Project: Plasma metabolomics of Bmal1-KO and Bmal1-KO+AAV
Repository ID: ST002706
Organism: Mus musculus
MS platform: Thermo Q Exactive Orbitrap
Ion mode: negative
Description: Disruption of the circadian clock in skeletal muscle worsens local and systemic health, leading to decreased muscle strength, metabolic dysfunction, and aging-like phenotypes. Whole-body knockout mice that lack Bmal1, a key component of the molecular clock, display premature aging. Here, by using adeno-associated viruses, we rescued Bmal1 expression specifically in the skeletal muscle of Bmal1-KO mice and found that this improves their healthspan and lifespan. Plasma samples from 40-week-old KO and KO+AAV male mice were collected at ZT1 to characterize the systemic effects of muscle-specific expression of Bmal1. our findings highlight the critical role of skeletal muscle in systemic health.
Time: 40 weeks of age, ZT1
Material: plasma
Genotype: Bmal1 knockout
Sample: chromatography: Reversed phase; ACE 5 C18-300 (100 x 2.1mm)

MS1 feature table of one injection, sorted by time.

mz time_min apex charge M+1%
295.227 14.66 6.2e5 1 19
299.259 14.68 4.2e5 1 19
506.324 14.70 3.9e5 1 28
140.986 14.73 9.7e4 - -
136.910 14.74 1.1e5 - -
319.227 14.75 1.1e5 1 20
594.377 14.77 8.6e5 1 33
297.243 14.77 1.7e5 1 20
102.948 14.77 1.3e5 - -
180.899 14.77 1.1e5 - -
231.931 14.77 1.1e5 - -
171.102 14.77 1.0e5 - -
829.578 14.77 1.7e5 - -
157.087 14.77 1.1e5 1 11
389.269 14.77 9.5e4 1 28
205.159 14.77 2.6e5 1 15
299.201 14.77 1.4e5 1 21
855.593 14.77 1.3e5 1 45
857.519 14.77 1.1e5 - -
704.334 14.80 9.9e4 1 36
558.334 14.82 4.9e5 1 30
509.337 14.82 2.6e5 1 21
466.329 14.83 3.7e5 1 29
508.335 14.85 8.8e5 - -
297.185 14.85 9.7e4 - -
612.384 14.85 1.2e5 1 36
249.186 14.88 2.9e5 1 18
317.173 14.88 1.0e5 1 27
239.060 14.91 2.6e5 - -
165.041 14.91 1.0e5 - -
373.259 14.93 3.2e5 1 22
662.364 14.93 2.6e5 1 34
432.279 14.94 1.0e5 - -
132.868 14.96 2.0e5 - -
447.275 15.00 7.3e5 1 28
391.285 15.00 1.6e5 1 30
174.956 15.01 1.2e5 - -
275.201 15.02 1.7e5 1 18
157.012 15.03 5.2e5 1 4
403.285 15.04 1.8e5 1 27
297.243 15.05 1.8e5 1 18
325.217 15.05 1.3e5 1 23
129.976 15.05 9.9e4 - -
180.973 15.05 1.6e5 - -
249.149 15.07 5.6e5 1 16
263.165 15.07 2.6e5 1 15
395.243 15.07 1.1e5 1 22
225.186 15.08 9.4e4 1 18
419.280 15.11 3.0e5 1 29
403.285 15.16 1.3e5 1 27
297.243 15.18 2.1e5 1 19
271.228 15.19 4.6e5 1 17
405.300 15.19 1.8e5 - -
391.284 15.21 1.6e5 1 26
715.533 15.21 9.7e4 1 43
269.212 15.22 1.3e5 1 17
554.382 15.25 1.8e5 1 32
251.201 15.26 1.7e5 1 17
449.291 15.27 2.2e5 1 35
367.227 15.29 3.6e5 1 26
250.144 15.33 6.2e5 1 15
333.280 15.34 1.5e5 1 25
489.277 15.35 9.2e5 1 33
405.301 15.37 1.6e5 1 26
399.275 15.38 5.1e5 1 24
297.243 15.40 4.6e5 1 21
369.204 15.41 4.6e5 1 23
325.217 15.41 3.3e5 1 24
370.296 15.41 1.2e5 1 25
347.259 15.41 1.3e5 1 21
650.364 15.49 9.7e4 - -
745.551 15.51 1.1e5 - -
393.301 15.51 9.8e4 1 24
425.291 15.54 2.3e5 1 26
413.306 15.54 1.0e5 1 31
345.204 15.55 5.8e5 1 20
417.301 15.57 1.5e5 1 30
878.591 15.60 1.5e5 - -
313.238 15.63 4.7e5 1 20
748.569 15.66 1.6e5 1 26
828.574 15.68 6.9e5 1 49
747.565 15.68 3.6e5 - -
824.544 15.68 1.7e5 1 53
854.591 15.68 7.4e5 1 51
870.547 15.68 2.0e5 1 51
271.228 15.70 1.1e5 - -
239.060 15.75 3.0e5 - -
313.078 15.75 1.3e5 1 22
419.316 15.75 1.1e5 1 32
537.415 15.81 1.7e5 1 33
833.518 15.81 1.1e5 - -
283.242 15.81 1.5e5 - -
473.282 15.82 4.4e5 1 32
677.454 15.82 3.7e5 1 51
373.238 15.82 1.8e5 1 27
363.210 15.82 1.8e5 1 29
655.472 15.82 4.4e5 1 48
405.301 15.82 1.8e5 1 23
885.549 15.82 1.8e5 - -
473.163 15.82 1.1e5 - -
